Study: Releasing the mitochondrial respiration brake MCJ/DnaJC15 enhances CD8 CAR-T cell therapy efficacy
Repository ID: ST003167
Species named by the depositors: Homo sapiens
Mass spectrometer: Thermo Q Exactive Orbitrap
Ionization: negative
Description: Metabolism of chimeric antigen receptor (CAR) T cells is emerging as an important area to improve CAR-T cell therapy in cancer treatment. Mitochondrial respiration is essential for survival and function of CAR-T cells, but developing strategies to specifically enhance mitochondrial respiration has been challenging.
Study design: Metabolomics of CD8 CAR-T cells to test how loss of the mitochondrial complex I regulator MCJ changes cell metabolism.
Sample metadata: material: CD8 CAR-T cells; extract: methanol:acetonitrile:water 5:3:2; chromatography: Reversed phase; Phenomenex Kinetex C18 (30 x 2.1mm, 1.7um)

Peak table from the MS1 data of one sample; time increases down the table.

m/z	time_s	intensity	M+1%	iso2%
116.932	9	2.1e3	-	-
160.976	9	1.8e3	-	-
156.066	9	1.4e3	-	-
150.933	9	1.3e3	-	-
108.933	9	1.1e3	-	-
202.857	9	9.7e2	-	-
190.858	10	1.7e3	-	-
111.055	10	9.9e2	-	-
153.091	10	8.9e2	-	-
140.899	10	1.7e3	-	-
157.930	10	1.3e3	-	-
128.017	11	2.1e3	-	-
169.917	18	3.5e3	-	-
207.050	18	2.2e3	-	-
150.022	18	4.4e3	-	-
193.926	18	4.2e3	-	-
161.936	18	4.1e3	-	-
117.946	18	4.1e3	-	-
232.975	18	3.6e3	-	-
96.019	18	2.9e3	-	-
157.049	19	3.6e3	-	-
224.953	19	3.6e3	-	-
111.044	19	3.0e3	-	-
146.922	19	4.2e3	-	-
171.065	20	4.1e3	-	-
217.108	20	3.7e3	-	-
141.054	20	3.6e3	-	-
168.042	20	4.1e3	-	-
126.904	20	3.6e3	-	-
69.008	21	3.4e3	-	-
168.066	21	3.2e3	-	-
216.918	21	2.6e3	-	-
142.050	21	2.3e3	-	-
527.970	21	1.9e3	-	-
139.039	21	1.9e3	-	-
185.081	21	4.6e3	-	-
427.025	21	2.8e3	-	-
199.097	21	2.6e3	-	-
281.248	21	2.3e3	-	-
140.045	21	2.2e3	-	-
200.954	21	2.1e3	-	-
127.075	21	2.0e3	-	-
304.995	21	2.0e3	-	-
127.002	21	1.8e3	-	-
138.895	22	3.4e3	-	-
481.977	22	3.1e3	-	-
147.029	22	3.1e3	-	-
174.933	22	1.9e3	-	-
125.060	22	1.8e3	-	-
259.119	22	1.7e3	-	-
178.883	22	4.0e3	-	-
197.894	22	3.8e3	-	-
115.002	22	2.9e3	-	-
119.024	22	2.0e3	-	-
173.008	22	1.8e3	-	-
89.046	22	1.7e3	-	-
146.897	22	1.3e3	-	-
314.905	23	3.5e3	-	-
282.958	23	2.9e3	-	-
141.029	23	2.6e3	-	-
268.942	23	1.8e3	-	-
198.959	23	1.5e3	-	-
214.968	23	1.5e3	-	-
249.088	23	4.7e3	-	-
164.034	23	4.4e3	-	-
150.055	23	4.3e3	-	-
161.893	23	4.1e3	-	-
217.853	23	3.7e3	-	-
318.876	23	3.1e3	-	-
214.859	23	2.1e3	-	-
115.050	23	1.9e3	-	-
102.018	23	1.4e3	-	-
125.045	23	1.1e3	-	-
118.898	24	4.5e3	-	-
209.849	24	3.7e3	-	-
150.982	24	2.3e3	-	-
93.033	24	2.2e3	-	-
561.908	24	2.1e3	-	-
146.100	24	2.0e3	-	-
153.091	24	1.9e3	-	-
214.851	24	1.7e3	-	-
201.904	24	1.5e3	-	-
89.014	24	1.3e3	-	-
521.983	24	1.7e3	-	-
181.856	24	1.7e3	-	-
118.028	24	1.2e3	-	-
212.849	25	4.0e3	-	-
182.861	25	3.9e3	-	-
176.858	25	3.7e3	-	-
96.965	25	3.7e3	-	-
182.856	25	3.4e3	-	-
192.911	25	3.2e3	-	-
179.859	25	2.8e3	-	-
210.848	25	2.7e3	-	-
152.885	25	2.5e3	-	-
204.030	25	2.2e3	-	-
211.849	25	1.6e3	-	-
106.979	25	3.1e3	-	-
97.039	25	2.7e3	-	-
144.998	25	1.9e3	-	-
214.846	25	1.7e3	-	-
126.055	26	1.8e3	-	-
106.040	26	4.4e3	-	-
130.991	26	4.2e3	-	-
180.855	26	2.2e3	-	-
587.145	26	1.8e3	-	-
211.133	26	1.7e3	-	-
94.979	27	4.1e3	-	-
801.832	27	2.7e3	-	-
204.903	27	2.6e3	-	-
190.888	27	1.9e3	-	-
91.930	27	1.8e3	-	-
147.019	27	2.8e3	-	-
149.008	28	1.6e3	-	-
92.973	28	3.1e3	-	-
230.942	28	2.4e3	-	-
166.014	28	2.3e3	-	-
266.905	28	1.9e3	-	-
168.102	29	3.4e3	-	-
214.945	29	2.7e3	-	-
109.028	29	1.6e3	-	-
127.075	30	2.2e3	-	-
153.091	30	2.1e3	-	-
199.097	30	2.0e3	-	-
108.044	30	4.4e3	-	-
227.128	30	3.8e3	-	-
201.113	30	3.5e3	-	-
79.955	30	3.0e3	-	-
197.118	30	2.5e3	-	-
167.107	30	2.2e3	-	-
116.042	30	2.2e3	-	-
213.185	30	1.7e3	-	-
144.074	30	1.5e3	-	-
158.060	31	3.4e3	-	-
123.044	31	1.5e3	-	-
155.107	31	2.7e3	-	-
162.930	31	2.4e3	-	-
139.075	31	1.7e3	-	-
241.144	32	4.5e3	-	-
127.048	32	4.5e3	-	-
269.139	32	4.3e3	-	-
573.129	32	2.9e3	-	-
125.096	32	2.5e3	-	-
171.065	32	1.7e3	-	-
153.055	32	1.5e3	-	-
206.870	32	3.7e3	-	-
340.836	32	3.4e3	-	-
587.145	32	3.4e3	-	-
283.191	32	2.8e3	-	-
169.086	33	3.9e3	-	-
180.871	33	3.2e3	-	-
201.149	33	2.7e3	-	-
178.873	33	2.6e3	-	-
320.873	33	2.1e3	-	-
177.055	33	1.7e3	-	-
155.962	33	1.7e3	-	-
89.000	33	1.5e3	-	-
268.902	34	4.6e3	-	-
82.040	34	4.4e3	-	-
169.122	34	3.3e3	-	-
162.865	34	2.8e3	-	-
221.121	34	2.4e3	-	-
294.800	34	2.2e3	-	-
313.238	34	4.7e3	-	-
318.876	34	3.4e3	-	-
174.886	34	2.6e3	-	-
267.196	35	3.6e3	-	-
142.928	35	2.9e3	-	-
187.041	35	2.3e3	-	-
701.154	35	2.1e3	-	-
125.928	35	1.9e3	-	-
125.060	35	1.7e3	-	-
114.930	36	4.0e3	-	-
150.888	36	3.6e3	-	-
113.034	36	2.7e3	-	-
231.869	36	2.6e3	-	-
69.033	36	1.9e3	-	-
312.731	36	1.7e3	-	-
167.833	36	4.2e3	-	-
189.861	36	3.3e3	-	-
443.142	36	2.1e3	-	-
139.039	36	2.1e3	-	-
118.925	37	4.6e3	-	-
214.874	37	2.0e3	-	-
213.185	37	4.4e3	-	-
250.145	37	3.1e3	-	-
252.928	37	2.7e3	-	-
238.877	37	2.4e3	-	-
170.938	37	2.4e3	-	-
212.910	38	2.5e3	-	-
223.840	38	1.5e3	-	-
284.877	38	3.5e3	-	-
637.141	38	3.5e3	-	-
453.270	38	2.7e3	-	-
250.835	38	2.1e3	-	-
101.923	38	1.9e3	-	-
185.081	38	1.8e3	-	-
126.018	38	1.8e3	-	-
187.097	39	3.8e3	-	-
173.081	39	2.8e3	-	-
